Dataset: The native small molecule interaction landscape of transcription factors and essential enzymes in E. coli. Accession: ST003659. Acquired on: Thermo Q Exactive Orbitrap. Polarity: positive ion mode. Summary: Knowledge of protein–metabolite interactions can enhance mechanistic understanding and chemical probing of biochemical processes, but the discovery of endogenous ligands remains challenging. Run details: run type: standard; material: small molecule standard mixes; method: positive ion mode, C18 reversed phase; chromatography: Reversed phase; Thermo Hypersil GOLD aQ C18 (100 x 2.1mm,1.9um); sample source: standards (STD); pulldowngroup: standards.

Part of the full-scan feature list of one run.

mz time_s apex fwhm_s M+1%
225.061 245 3.0e4 10 -
391.209 245 2.7e4 5 -
436.235 246 2.2e5 6 25
235.133 246 2.1e5 7 13
399.168 246 2.0e5 5 37
329.175 246 1.9e5 5 -
327.008 246 1.9e5 5 -
191.143 246 1.9e5 5 -
329.005 246 1.8e5 5 -
408.228 246 1.4e5 4 -
457.242 246 1.3e5 5 -
418.224 246 9.4e4 4 -
346.201 246 8.6e4 4 -
173.132 246 8.5e4 8 -
251.000 246 8.5e4 5 -
458.216 246 7.8e4 4 -
428.209 246 7.1e4 4 -
479.226 246 7.0e4 4 -
252.997 246 6.6e4 5 -
305.174 246 6.4e4 12 -
207.092 246 6.1e4 4 -
239.059 246 5.1e4 12 -
287.128 246 4.8e4 4 -
371.149 246 4.7e4 4 -
348.991 246 4.6e4 4 -
263.056 246 4.3e4 10 -
482.194 246 3.7e4 8 -
231.138 246 3.0e4 15 -
409.221 246 2.7e4 37 -
323.916 246 2.6e4 61 -
241.141 247 2.1e5 6 -
329.129 247 1.5e5 4 -
283.190 247 1.3e5 7 -
181.159 247 7.3e4 41 -
323.185 247 5.9e4 33 -
313.201 247 4.6e4 8 -
213.148 247 3.3e4 8 -
160.076 247 3.2e4 4 -
309.908 247 2.2e4 10 -
249.185 248 1.3e5 7 -
171.138 248 1.1e5 9 -
226.952 248 1.0e5 7 -
330.227 248 7.8e4 6 -
273.110 248 7.0e4 5 -
371.115 248 5.1e4 4 -
396.957 248 4.9e4 5 -
249.149 248 4.8e4 35 -
344.126 248 3.6e4 5 -
231.174 248 3.6e4 5 -
192.979 248 2.7e4 22 -
393.226 248 2.5e4 18 -
178.123 248 2.3e4 10 -
205.970 248 2.3e4 69 -
192.175 248 2.3e4 11 -
189.978 248 1.8e4 8 -
356.243 249 2.3e5 4 -
236.074 249 1.7e5 45 -
339.178 249 1.7e5 6 -
183.081 249 1.5e5 6 -
219.102 249 1.4e5 5 -
411.110 249 1.4e5 4 -
342.228 249 1.1e5 6 -
299.185 249 9.3e4 7 -
424.119 249 8.9e4 4 -
162.015 249 8.8e4 4 -
317.195 249 8.4e4 4 -
345.168 249 8.0e4 9 -
401.081 249 7.9e4 4 -
367.121 249 7.5e4 9 -
181.050 249 7.3e4 6 -
365.105 249 6.9e4 5 -
177.091 249 6.1e4 23 -
153.055 249 5.3e4 10 -
153.127 249 4.1e4 34 -
193.086 249 3.5e4 5 -
289.180 249 3.3e4 67 -
175.075 249 3.3e4 21 -
459.229 249 3.0e4 5 -
295.929 249 2.9e4 53 -
365.195 249 2.6e4 38 -
275.278 249 2.3e4 10 -
467.875 249 2.2e4 8 -
155.070 249 2.1e4 8 -
305.120 250 9.8e4 4 -
319.136 250 9.4e4 4 -
163.112 250 6.8e4 16 -
449.149 250 4.3e4 12 -
259.169 250 3.8e4 15 -
583.255 250 3.5e4 26 -
213.148 250 2.6e4 4 -
389.270 250 2.5e4 4 -
355.210 250 2.1e4 5 -
381.136 251 2.3e5 5 -
485.239 251 1.9e5 5 28
238.144 251 1.8e5 4 -
467.228 251 1.0e5 5 -
333.115 251 9.2e4 4 -
175.112 251 8.6e4 12 -
367.076 251 7.3e4 4 -
351.148 251 6.3e4 4 -
507.221 251 5.1e4 4 -
185.096 251 4.7e4 4 -
371.258 251 4.5e4 5 -
263.127 251 4.3e4 13 -
271.190 251 3.2e4 21 -
229.180 251 2.6e4 11 -
371.162 251 2.6e4 4 -
217.122 252 1.2e5 8 -
400.285 252 1.2e5 4 23
249.079 252 7.8e4 5 -
299.139 252 7.4e4 6 -
305.142 253 1.5e5 4 -
330.147 253 1.5e5 4 31
266.118 253 1.3e5 5 -
278.154 253 1.2e5 4 -
601.266 253 1.0e5 5 39
165.500 253 4.5e4 4 -
285.206 253 3.8e4 24 -
329.139 253 3.0e4 4 -
297.149 253 2.4e4 4 -
361.201 253 1.9e4 7 -
424.213 255 1.9e5 9 36
267.158 255 1.0e5 7 -
349.199 255 6.5e4 14 -
257.118 255 5.4e4 6 -
282.170 255 5.2e4 5 -
404.156 255 4.2e4 12 -
227.164 255 3.7e4 43 -
444.179 255 3.2e4 9 -
259.191 256 1.1e5 6 -
287.162 256 1.1e5 5 -
239.128 256 9.6e4 7 -
395.116 256 9.1e4 4 -
420.181 256 6.8e4 9 37
273.206 256 6.3e4 5 -
161.060 256 5.9e4 10 -
313.238 256 5.3e4 34 -
258.207 256 4.6e4 6 -
163.148 256 4.2e4 63 -
283.067 257 1.8e5 4 -
252.123 257 1.5e5 5 -
269.211 257 1.5e5 6 -
306.291 257 1.0e5 4 -
291.195 257 8.9e4 11 -
341.196 257 7.2e4 6 -
535.205 257 6.7e4 5 -
273.185 257 4.8e4 11 -
337.200 257 3.0e4 55 -
233.190 257 2.9e4 9 -
205.159 257 2.8e4 46 -
189.127 257 2.6e4 38 -
351.179 257 2.2e4 9 -
552.228 258 2.2e5 4 -
536.213 258 1.7e5 5 35
293.081 258 1.5e5 8 15
553.230 258 1.4e5 4 -
558.219 258 1.2e5 5 36
607.226 258 1.1e5 5 -
518.202 258 1.0e5 5 -
567.232 258 8.8e4 4 -
504.277 258 8.5e4 5 -
654.149 258 7.9e4 5 -
291.159 258 7.6e4 8 -
549.222 258 6.6e4 4 -
611.174 258 6.2e4 4 -
172.170 258 6.1e4 4 -
622.212 258 6.0e4 4 -
241.107 258 5.5e4 7 -
632.237 258 5.2e4 5 -
609.225 258 4.9e4 5 -
663.215 258 4.9e4 4 -
273.149 258 3.8e4 13 -
263.201 258 3.7e4 68 -
339.216 258 3.3e4 46 -
398.269 258 3.3e4 5 -
280.189 258 3.1e4 8 -
409.258 258 3.0e4 9 -
660.309 258 2.9e4 92 -
321.205 258 2.8e4 94 -
235.206 258 2.6e4 13 -
213.148 258 2.5e4 8 -
269.284 258 2.1e4 13 -
187.112 258 1.9e4 7 -
253.180 259 1.6e5 6 -
239.162 259 1.4e5 6 -
437.194 259 1.3e5 5 -
432.238 259 9.8e4 4 -
460.270 259 9.0e4 4 -
282.076 259 8.5e4 4 -
197.117 259 7.1e4 11 -
400.158 259 4.0e4 8 -
317.105 259 4.0e4 12 -
441.209 259 4.0e4 4 -
383.152 259 3.7e4 5 -
255.196 259 3.6e4 123 -
261.147 259 3.1e4 38 -
320.295 259 2.6e4 7 -
189.164 259 2.5e4 40 -
379.211 259 2.4e4 19 -
399.273 259 2.1e4 6 -
